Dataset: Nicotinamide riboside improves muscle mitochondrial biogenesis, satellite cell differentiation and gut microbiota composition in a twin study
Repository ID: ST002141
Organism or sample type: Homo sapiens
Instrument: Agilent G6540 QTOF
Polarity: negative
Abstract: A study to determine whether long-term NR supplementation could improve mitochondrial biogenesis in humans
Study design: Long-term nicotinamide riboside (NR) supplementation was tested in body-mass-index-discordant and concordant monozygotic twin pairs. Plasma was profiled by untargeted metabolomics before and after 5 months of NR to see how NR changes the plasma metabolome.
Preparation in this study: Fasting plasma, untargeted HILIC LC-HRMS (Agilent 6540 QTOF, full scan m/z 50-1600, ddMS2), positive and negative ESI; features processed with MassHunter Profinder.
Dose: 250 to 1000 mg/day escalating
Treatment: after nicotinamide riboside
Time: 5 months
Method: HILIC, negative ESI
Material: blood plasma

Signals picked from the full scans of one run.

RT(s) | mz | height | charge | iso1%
738 | 316.991 | 9.5e2 | - | -
738 | 711.006 | 9.3e2 | - | -
738 | 791.007 | 8.8e2 | - | -
739 | 632.993 | 1.0e3 | - | -
739 | 769.003 | 9.0e2 | - | -
739 | 899.003 | 8.6e2 | - | -
739 | 842.997 | 7.7e2 | - | -
740 | 259.001 | 9.6e2 | - | -
740 | 659.003 | 8.6e2 | - | -
740 | 503.003 | 1.1e3 | - | -
740 | 386.993 | 1.1e3 | - | -
740 | 280.986 | 1.1e3 | - | -
740 | 302.990 | 1.0e3 | - | -
740 | 606.999 | 9.0e2 | - | -
740 | 831.000 | 8.8e2 | - | -
741 | 565.001 | 1.1e3 | - | -
741 | 775.005 | 8.4e2 | - | -
741 | 647.002 | 1.2e3 | - | -
741 | 382.997 | 1.1e3 | - | -
741 | 366.997 | 9.1e2 | - | -
741 | 771.004 | 8.2e2 | - | -
742 | 190.994 | 7.7e2 | - | -
743 | 242.987 | 1.1e3 | - | -
743 | 616.994 | 1.0e3 | - | -
743 | 805.012 | 8.4e2 | - | -
743 | 477.001 | 1.0e3 | - | -
744 | 657.002 | 1.1e3 | - | -
744 | 650.996 | 1.1e3 | - | -
744 | 831.010 | 1.0e3 | - | -
744 | 748.993 | 8.4e2 | - | -
744 | 576.991 | 1.2e3 | - | -
744 | 526.989 | 9.8e2 | - | -
744 | 246.999 | 8.7e2 | - | -
745 | 272.999 | 9.9e2 | - | -
745 | 786.999 | 9.5e2 | - | -
745 | 591.003 | 9.5e2 | - | -
746 | 835.004 | 1.0e3 | - | -
746 | 456.999 | 8.6e2 | - | -
747 | 286.976 | 9.0e2 | - | -
